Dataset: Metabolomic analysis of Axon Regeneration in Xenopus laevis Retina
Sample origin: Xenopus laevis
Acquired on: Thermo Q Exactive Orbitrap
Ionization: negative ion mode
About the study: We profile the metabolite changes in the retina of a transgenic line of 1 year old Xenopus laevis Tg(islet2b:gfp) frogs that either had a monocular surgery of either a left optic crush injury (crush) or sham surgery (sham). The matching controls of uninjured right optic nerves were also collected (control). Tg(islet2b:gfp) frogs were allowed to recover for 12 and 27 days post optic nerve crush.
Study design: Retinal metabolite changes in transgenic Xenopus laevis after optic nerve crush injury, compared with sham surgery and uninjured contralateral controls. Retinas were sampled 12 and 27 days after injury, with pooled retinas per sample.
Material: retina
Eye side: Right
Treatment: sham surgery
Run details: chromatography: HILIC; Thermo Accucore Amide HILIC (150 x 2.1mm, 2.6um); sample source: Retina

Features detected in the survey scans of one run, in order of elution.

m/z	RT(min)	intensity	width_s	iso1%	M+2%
188.9327	1.02	1.3e4	5	-	-
235.9261	1.02	1.3e4	4	-	-
326.8303	1.02	1.3e4	4	-	-
207.9183	1.02	1.2e4	15	-	-
248.8872	1.02	9.6e3	6	-	-
238.8583	1.02	9.4e3	4	-	-
181.8994	1.02	8.3e3	7	-	-
130.8742	1.02	7.9e3	5	-	-
264.9348	1.02	7.2e3	8	-	-
84.9499	1.02	7.1e3	16	-	-
204.7911	1.02	7.0e3	10	-	-
206.7889	1.02	6.9e3	13	-	-
268.7533	1.02	6.6e3	17	-	-
152.9246	1.02	6.6e3	6	-	-
308.7698	1.02	6.5e3	7	-	-
245.9474	1.02	6.4e3	13	-	-
622.3062	1.02	6.4e3	10	-	-
326.9039	1.02	6.3e3	5	-	-
252.7778	1.02	6.3e3	4	-	-
208.9855	1.02	6.1e3	8	-	-
306.7728	1.02	6.0e3	4	-	-
168.8355	1.02	5.8e3	15	-	-
135.9120	1.02	5.8e3	5	-	-
287.0024	1.02	5.2e3	27	-	-
183.9196	1.02	5.1e3	28	-	-
314.8075	1.02	5.1e3	14	-	-
115.0026	1.02	5.0e3	29	-	-
349.7045	1.02	4.8e3	4	-	-
117.0183	1.02	4.7e3	5	-	-
332.9223	1.02	4.7e3	20	-	-
327.2334	1.02	4.5e3	15	-	-
168.0295	1.02	4.5e3	7	-	-
125.8719	1.02	4.5e3	7	-	-
194.9239	1.02	4.4e3	17	-	-
408.2218	1.02	4.3e3	19	-	-
133.9908	1.02	4.3e3	12	-	-
196.9466	1.04	7.0e3	15	-	-
384.9358	1.04	6.9e3	8	-	-
134.8686	1.04	6.2e3	7	-	-
134.8678	1.04	5.2e3	6	-	-
